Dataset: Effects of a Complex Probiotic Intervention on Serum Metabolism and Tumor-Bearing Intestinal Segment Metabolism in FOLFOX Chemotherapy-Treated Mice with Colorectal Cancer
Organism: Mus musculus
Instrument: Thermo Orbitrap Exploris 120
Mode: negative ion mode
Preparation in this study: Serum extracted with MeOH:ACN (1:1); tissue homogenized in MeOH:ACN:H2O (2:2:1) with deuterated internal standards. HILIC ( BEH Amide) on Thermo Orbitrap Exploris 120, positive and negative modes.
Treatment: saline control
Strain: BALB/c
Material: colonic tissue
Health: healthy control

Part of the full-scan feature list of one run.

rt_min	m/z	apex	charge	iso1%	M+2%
3.86	268.022	3.9e5	-	-	-
3.86	286.032	3.8e5	-	-	-
3.86	395.082	3.2e5	-	-	-
3.86	304.043	2.5e5	-	-	-
3.86	417.064	2.5e5	-	-	-
3.86	404.069	2.4e5	-	-	-
3.86	338.039	2.4e5	-	-	-
3.86	328.007	2.4e5	-	-	-
3.86	236.004	2.3e5	-	-	-
3.86	283.028	1.7e5	-	-	-
3.86	305.021	1.6e5	-	-	-
3.87	217.082	1.1e6	-	-	-
3.87	382.029	9.0e5	-	-	-
3.87	99.006	5.4e5	-	-	-
3.87	223.019	2.5e5	-	-	-
3.88	254.014	1.2e6	1	7	-
3.88	146.965	9.8e5	-	-	-
3.88	201.025	9.5e5	-	-	-
3.88	428.057	3.8e5	-	-	-
3.88	353.035	3.3e5	-	-	-
3.88	272.053	3.1e5	-	-	-
3.88	143.991	2.4e5	-	-	-
3.88	235.953	2.2e5	-	-	-
3.88	264.108	1.9e5	-	-	-
3.89	233.077	2.3e6	-	-	-
3.89	211.012	1.2e6	-	-	-
3.89	219.998	1.0e6	-	-	-
3.89	282.994	2.5e5	-	-	-
3.89	332.110	1.9e5	-	-	-
3.89	232.045	1.6e5	-	-	-
3.89	235.973	1.6e5	-	-	-
3.90	308.055	1.4e6	-	-	-
3.90	302.001	7.2e5	-	-	-
3.90	413.056	6.8e5	-	-	-
3.90	314.964	6.0e5	-	-	-
3.90	317.975	3.4e5	-	-	-
3.90	364.997	3.0e5	-	-	-
3.90	237.975	2.8e5	-	-	-
3.90	435.038	2.5e5	-	-	-
3.90	331.054	2.5e5	-	-	-
3.90	240.870	2.0e5	-	-	-
3.90	312.854	2.0e5	-	-	-
3.90	399.978	1.8e5	-	-	-
3.90	587.102	1.7e5	-	-	-
3.90	237.870	1.6e5	-	-	-
3.90	238.869	1.6e5	-	-	-
3.91	798.109	1.8e6	-	-	-
3.91	295.993	1.6e6	-	-	-
3.91	561.046	1.5e6	-	-	-
3.91	555.038	1.3e6	-	-	-
3.91	776.127	1.1e6	-	-	-
3.91	270.001	1.1e6	-	-	-
3.91	820.090	1.0e6	-	-	-
3.91	577.020	7.5e5	-	-	-
3.91	605.099	7.2e5	-	-	-
3.91	343.015	6.7e5	-	-	-
3.91	362.022	6.2e5	-	-	-
3.91	350.003	5.2e5	-	-	-
3.91	377.997	5.1e5	-	-	-
3.91	565.120	4.7e5	-	-	-
3.91	315.022	4.7e5	-	-	-
3.91	357.962	4.3e5	-	-	-
3.91	583.028	4.0e5	-	-	-
3.91	274.103	3.4e5	-	-	-
3.91	229.011	3.3e5	-	-	-
3.91	272.088	3.3e5	-	-	-
3.91	515.139	2.6e5	-	-	-
3.91	254.006	2.6e5	-	-	-
3.91	340.028	2.5e5	-	-	-
3.91	599.002	2.4e5	-	-	-
3.91	370.014	2.3e5	-	-	-
3.91	273.001	2.1e5	-	-	-
3.91	341.985	2.0e5	-	-	-
3.91	158.009	1.8e5	-	-	-
3.91	394.055	1.8e5	-	-	-
3.91	152.995	1.6e5	-	-	-
3.91	637.039	1.6e5	-	-	-
3.91	118.998	1.5e5	-	-	-
3.91	309.854	1.5e5	-	-	-
3.92	213.016	1.5e6	-	-	-
3.92	252.986	1.4e6	-	-	-
3.92	580.131	9.9e5	1	20	-
3.92	78.959	5.9e5	-	-	-
3.92	486.040	5.2e5	-	-	-
3.92	582.072	5.0e5	-	-	-
3.92	202.035	3.5e5	-	-	-
3.92	362.047	3.5e5	-	-	-
3.92	516.050	3.3e5	-	-	-
3.92	165.040	3.3e5	-	-	-
3.92	328.006	3.3e5	-	-	-
3.92	219.061	3.1e5	-	-	-
3.92	303.011	3.1e5	-	-	-
3.92	507.038	3.0e5	-	-	-
3.92	602.113	2.3e5	-	-	-
3.92	275.016	1.9e5	-	-	-
3.92	310.853	1.6e5	-	-	-
3.94	315.011	2.1e6	1	9	-
3.94	224.980	1.7e6	1	8	-
3.94	323.027	1.1e6	1	10	-
3.94	285.001	9.1e5	-	-	-
3.94	353.028	8.6e5	-	-	-
3.94	702.054	7.9e5	-	-	-
3.94	939.116	7.7e5	-	-	-
3.94	485.056	7.0e5	-	-	-
3.94	917.135	6.9e5	-	-	-
3.94	199.019	6.0e5	-	-	-
3.94	254.990	5.9e5	-	-	-
3.94	397.029	4.9e5	-	-	-
3.94	612.120	4.8e5	-	-	-
3.94	718.027	4.6e5	-	-	-
3.94	1080.124	3.7e5	-	-	-
3.94	242.990	3.4e5	-	-	-
3.94	239.991	3.3e5	-	-	-
3.94	961.098	2.9e5	-	-	-
3.94	138.979	2.0e5	-	-	-
3.94	116.982	1.8e5	-	-	-
3.94	360.032	1.6e5	-	-	-
3.95	317.027	1.9e6	1	9	-
3.95	226.011	1.7e6	1	6	-
3.95	437.001	1.4e6	1	14	-
3.95	347.037	1.4e6	1	8	-
3.95	353.076	1.3e6	1	14	-
3.95	244.022	1.3e6	-	-	-
3.95	626.064	7.1e5	-	-	-
3.95	287.016	6.1e5	-	-	-
3.95	180.990	5.0e5	-	-	-
3.95	320.055	4.9e5	-	-	-
3.95	209.029	4.4e5	-	-	-
3.95	334.993	4.2e5	-	-	-
3.95	452.043	3.7e5	-	-	-
3.95	503.031	3.6e5	-	-	-
3.95	558.062	3.2e5	-	-	-
3.95	256.022	3.0e5	-	-	-
3.95	135.970	2.2e5	-	-	-
3.95	724.035	2.2e5	-	-	-
3.95	497.011	2.0e5	-	-	-
3.95	767.070	1.8e5	-	-	-
3.95	375.058	1.7e5	-	-	-
3.96	330.022	1.0e6	-	-	-
3.96	430.074	8.9e5	-	-	-
3.96	245.006	7.1e5	-	-	-
3.96	194.905	6.8e5	-	-	-
3.96	217.002	5.6e5	-	-	-
3.96	343.068	4.9e5	-	-	-
3.96	96.969	4.5e5	-	-	-
3.96	247.993	3.9e5	-	-	-
3.96	313.004	3.5e5	-	-	-
3.96	332.037	3.5e5	-	-	-
3.96	307.113	2.8e5	-	-	-
3.96	281.014	2.7e5	-	-	-
3.96	617.133	2.6e5	-	-	-
3.96	260.088	2.4e5	-	-	-
3.96	82.954	2.2e5	-	-	-
3.96	153.990	2.0e5	-	-	-
3.96	132.995	2.0e5	-	-	-
3.96	333.022	2.0e5	-	-	-
3.96	294.992	1.7e5	-	-	-
3.96	209.975	1.5e5	-	-	-
3.97	288.948	9.8e5	-	-	-
3.97	154.974	7.8e5	-	-	-
3.97	312.012	6.5e5	-	-	-
3.97	210.971	6.3e5	-	-	-
3.97	203.067	6.3e5	-	-	-
3.97	270.938	4.3e5	-	-	-
3.97	282.974	3.1e5	-	-	-
3.97	319.042	2.8e5	-	-	-
3.97	116.928	2.6e5	-	-	-
3.97	287.952	2.4e5	-	-	-
3.97	130.014	1.7e5	-	-	-
3.97	177.003	1.6e5	-	-	-
3.98	356.004	1.9e6	1	7	-
3.98	354.973	9.1e5	-	-	-
3.98	419.053	7.8e5	-	-	-
3.98	324.962	5.7e5	-	-	-
3.98	420.994	4.1e5	-	-	-
3.98	402.027	3.7e5	-	-	-
3.98	429.009	3.4e5	-	-	-
3.98	354.062	2.4e5	-	-	-
3.98	451.043	2.0e5	-	-	-
3.98	323.978	1.7e5	-	-	-
3.98	418.022	1.5e5	-	-	-
3.99	537.095	3.3e5	-	-	-
3.99	316.042	2.5e5	-	-	-
4.00	314.875	2.3e6	-	-	-
4.00	292.894	2.2e6	-	-	-
4.00	176.916	2.1e6	-	-	-
4.00	97.959	1.3e6	-	-	-
4.00	236.883	1.1e6	-	-	-
4.00	314.863	8.9e5	1	15	28
4.00	254.893	8.3e5	-	-	-
4.00	412.842	5.8e5	-	-	-
4.00	330.850	5.5e5	-	-	-
4.00	198.918	4.3e5	-	-	-
4.00	156.926	4.2e5	-	-	-
4.00	330.840	4.0e5	-	-	-
4.00	198.927	3.6e5	-	-	-
4.00	316.871	3.2e5	-	-	-
4.00	275.021	3.2e5	-	-	-
4.00	176.933	2.7e5	-	-	-
4.00	294.889	2.6e5	-	-	-
